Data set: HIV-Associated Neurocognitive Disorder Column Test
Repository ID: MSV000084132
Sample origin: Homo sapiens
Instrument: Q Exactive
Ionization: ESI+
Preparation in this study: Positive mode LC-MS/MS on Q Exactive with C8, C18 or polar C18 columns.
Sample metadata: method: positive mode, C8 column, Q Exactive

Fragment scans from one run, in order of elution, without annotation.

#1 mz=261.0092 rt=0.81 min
mz;int
126.0916;93
215.9883;5
233.0884;4
233.9984;5
261.0093;100

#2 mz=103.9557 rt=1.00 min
mz;int
58.0657;5
62.9296;100
97.0078;16

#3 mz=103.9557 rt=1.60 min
mz;int
58.0657;4
62.9296;100
97.0078;17

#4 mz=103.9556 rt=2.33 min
mz;int
62.9295;100
97.0077;11

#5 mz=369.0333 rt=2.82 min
mz;int
62.9296;4
116.9509;2
122.9615;1
127.0356;1
149.0400;2
149.9725;11
158.9729;10
162.9805;1
163.9882;20
172.9893;2
187.0042;2
212.9951;2
214.0025;2
248.9785;5
255.0051;1
276.9850;1
303.9958;25
318.0119;2
327.0121;5
349.0276;7
351.0233;2
369.0337;100

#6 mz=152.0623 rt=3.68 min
mz;int
69.9341;7
69.9435;6
88.0045;20
91.9186;6
92.9003;50
97.0098;13
107.9602;29
111.0207;23
123.9648;7
128.0195;8
129.0206;8
133.9276;14
152.0623;100

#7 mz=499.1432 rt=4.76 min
mz;int
56.9654;96
70.9809;11
72.9601;5
88.9912;11
241.0540;9
243.0694;6
257.0490;18
259.0647;55
260.0359;27
261.0803;45
275.0592;19
277.0757;18
278.0474;12
279.0920;16
282.0815;7
284.0951;7
305.0703;39
323.0807;100
328.0844;19
346.0959;15
499.1442;47

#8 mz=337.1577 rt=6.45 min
mz;int
205.0685;5
251.0744;5
253.0903;8
269.0851;6
271.0999;26
273.1150;35
291.1258;100
294.1169;4
296.1311;23
309.1371;12
314.1416;34
337.1602;15

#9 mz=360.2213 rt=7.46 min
mz;int
319.1947;80
337.2054;100
360.2211;34
